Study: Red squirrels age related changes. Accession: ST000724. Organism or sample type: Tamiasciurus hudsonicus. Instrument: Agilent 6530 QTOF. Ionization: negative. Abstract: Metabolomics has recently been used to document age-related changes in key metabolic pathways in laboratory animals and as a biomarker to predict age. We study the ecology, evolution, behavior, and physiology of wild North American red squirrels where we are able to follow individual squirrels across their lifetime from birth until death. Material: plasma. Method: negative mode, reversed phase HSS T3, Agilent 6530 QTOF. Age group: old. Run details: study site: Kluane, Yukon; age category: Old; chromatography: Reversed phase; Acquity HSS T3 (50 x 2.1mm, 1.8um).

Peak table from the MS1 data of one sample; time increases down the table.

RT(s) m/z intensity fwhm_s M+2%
1513 922.582 1.9e3 5 -
1514 966.564 3.3e3 12 25
1514 960.549 1.8e3 7 -
1514 880.608 7.6e3 5 18
1515 764.578 2.8e3 5 -
1515 889.566 2.2e3 19 -
1515 948.590 1.3e3 3 -
1515 164.926 1.3e3 7 -
1515 738.537 1.2e3 4 -
1515 788.585 1.5e3 6 -
1516 788.578 2.0e3 6 -
1516 890.551 1.6e3 12 -
1516 803.591 1.3e3 6 -
1517 808.563 4.5e3 7 -
1517 700.529 1.5e3 6 -
1518 886.577 6.2e3 7 -
1518 810.560 2.1e3 6 -
1518 858.613 4.8e3 5 -
1518 954.565 2.0e3 6 -
1518 802.585 2.0e3 6 -
1518 904.536 1.6e3 8 -
1518 876.548 1.6e3 10 59
1518 926.601 1.2e3 5 -
1519 809.567 2.5e3 6 -
1519 203.972 2.7e3 31 -
1520 231.931 3.3e3 32 -
1520 171.945 1.4e3 15 -
1520 102.945 1.6e3 11 -
1520 487.306 1.3e3 31 -
1521 174.954 4.5e3 30 -
1521 804.578 2.2e3 11 -
1521 348.949 2.0e3 10 -
1521 205.840 1.3e3 4 -
1521 226.978 1.3e3 56 -
1521 956.544 1.5e3 11 -
1521 155.866 1.4e3 6 -
1521 352.919 1.2e3 5 -
1522 833.524 3.3e3 18 -
1522 153.868 2.5e3 5 -
1522 207.924 2.0e3 7 -
1522 207.836 1.3e3 4 -
1522 428.187 1.2e3 8 -
1522 862.566 1.3e3 9 -
1522 860.562 1.3e3 3 -
1522 198.931 1.2e3 10 -
1523 362.947 3.6e3 29 16
1523 780.566 3.1e3 6 49
1523 242.943 1.4e3 62 -
1524 859.593 4.1e3 7 -
1524 774.545 2.9e3 5 -
1524 860.573 1.4e3 4 -
1524 993.585 1.8e3 14 -
1524 180.973 1.5e3 29 -
1525 685.505 1.7e3 4 -
1525 986.561 1.5e3 12 -
1525 675.478 1.5e3 5 42
1525 939.598 1.4e3 4 -
1525 925.598 6.5e3 11 -
1525 888.667 1.3e3 3 -
1525 715.575 1.2e3 4 -
1526 848.577 4.5e3 11 -
1526 873.597 1.4e3 8 -
1526 871.608 4.7e3 7 -
1526 793.591 4.0e3 7 47
1526 768.554 2.6e3 6 30
1527 847.583 4.8e3 12 -
1527 702.546 1.7e3 5 -
1527 636.557 4.4e3 5 14
1527 870.580 4.2e3 6 -
1527 883.592 1.5e3 14 -
1527 134.864 1.4e3 7 -
1527 938.569 1.2e3 8 -
1528 948.595 5.8e3 6 18
1528 792.562 4.3e3 3 -
1528 626.528 2.0e3 5 38
1528 840.610 1.4e3 13 -
1528 838.596 2.9e3 5 -
1529 651.475 3.7e3 6 40
1529 661.505 3.5e3 5 11
1529 915.573 1.4e3 19 -
1529 171.943 1.3e3 8 -
1529 992.582 3.5e3 12 -
1529 860.557 1.6e3 9 -
1530 859.584 3.1e3 2 -
1530 85.947 1.3e3 23 -
1530 218.955 3.0e3 55 -
1530 102.945 2.0e3 5 -
1530 916.562 1.8e3 16 -
1531 914.567 2.8e3 12 -
1531 942.557 3.1e3 13 -
1531 818.539 1.9e3 3 -
1531 612.558 1.6e3 5 -
1532 868.606 4.2e3 6 -
1532 348.953 1.7e3 9 -
1532 982.556 1.2e3 22 -
1532 936.585 1.3e3 5 -
1533 874.579 5.0e3 6 19
1533 102.954 1.6e3 2 -
1533 864.564 1.4e3 8 -
1533 796.564 3.4e3 7 47
1533 814.598 2.7e3 6 -
1533 892.541 1.3e3 7 38
1534 657.587 3.7e3 6 -
1534 776.562 1.9e3 6 21
1535 742.530 7.3e3 5 21
1535 597.305 2.1e3 25 17
1535 836.596 1.8e3 6 -
1535 134.893 3.8e3 15 -
1535 794.537 3.0e3 6 -
1535 207.836 1.5e3 9 -
1535 885.571 1.4e3 5 -
1536 912.594 6.3e3 6 -
1536 834.574 4.7e3 5 -
1536 862.540 1.4e3 8 -
1536 165.895 3.1e3 14 -
1536 980.581 2.4e3 6 -
1536 207.923 2.2e3 11 -
1536 804.584 1.6e3 6 -
1536 970.556 1.3e3 6 52
1536 818.605 1.2e3 5 -
1537 902.564 2.3e3 5 46
1537 930.547 1.9e3 7 -
1537 205.840 1.6e3 9 -
1537 352.919 1.3e3 8 -
1538 119.908 7.0e3 15 33
1538 914.583 2.0e3 7 -
1538 155.865 2.0e3 10 -
1538 848.585 1.5e3 6 -
1538 102.954 1.7e3 5 -
1539 153.868 2.9e3 11 -
1539 908.599 2.4e3 4 -
1539 710.504 1.4e3 4 -
1540 614.528 4.4e3 5 41
1541 890.566 3.8e3 16 -
1541 958.556 1.7e3 4 -
1541 820.560 1.5e3 7 -
1541 624.557 6.6e3 5 11
1541 892.565 1.7e3 6 -
1542 829.643 2.6e3 6 -
1542 174.950 3.5e3 3 -
1542 902.596 3.3e3 12 -
1542 102.941 1.8e3 3 -
1543 147.927 2.4e3 8 -
1543 904.545 1.6e3 14 -
1543 918.553 5.1e3 10 -
1543 509.289 2.3e3 8 -
1543 885.571 1.7e3 12 -
1543 494.290 1.2e3 8 -
1544 990.752 3.7e3 6 28
1544 859.537 3.3e3 16 -
1544 103.938 1.5e3 7 -
1544 159.947 2.1e3 56 -
1545 115.955 1.5e3 132 -
1545 920.558 1.3e3 10 -
1545 826.578 1.3e3 7 -
1545 883.610 2.4e3 6 -
1545 794.567 1.7e3 5 -
1545 860.542 1.6e3 15 -
1546 882.621 3.6e3 8 -
1546 796.549 3.5e3 6 -
1547 884.602 2.2e3 12 -
1547 962.563 1.9e3 14 -
1548 968.581 4.3e3 11 -
1548 891.570 2.0e3 16 -
1550 845.632 2.5e3 7 52
1550 923.647 2.5e3 6 -
1550 969.584 2.4e3 9 -
1550 986.548 1.3e3 12 -
1551 362.946 2.6e3 25 -
1551 830.594 2.1e3 25 -
1551 352.918 1.3e3 4 -
1552 958.554 2.0e3 10 -
1553 348.950 1.5e3 11 -
1555 395.389 3.2e3 5 -
1555 568.344 1.4e3 5 -
1556 817.640 3.4e3 8 24
1557 627.477 2.3e3 5 49
1558 102.942 2.6e3 10 -
1559 994.598 3.3e3 12 22
1559 916.582 3.0e3 14 64
1560 848.594 5.7e3 7 51
1560 944.571 2.1e3 9 39
1560 984.567 1.7e3 13 72
1560 164.921 1.9e3 23 -
1561 883.599 1.6e3 5 -
1562 882.625 1.9e3 7 -
1562 201.888 1.5e3 28 -
1562 255.232 1.3e3 27 -
1563 207.923 2.5e3 77 -
1563 195.813 1.5e3 17 -
1563 690.579 1.4e3 5 41
1563 138.897 1.3e3 4 -
1564 786.557 1.3e3 7 31
1565 339.200 3.4e3 61 -
1565 843.656 2.5e3 7 -
1565 850.607 1.7e3 6 -
1565 677.493 1.4e3 7 -
1565 182.900 1.3e3 48 -
1565 197.808 1.9e3 21 -
1565 138.894 1.5e3 70 -
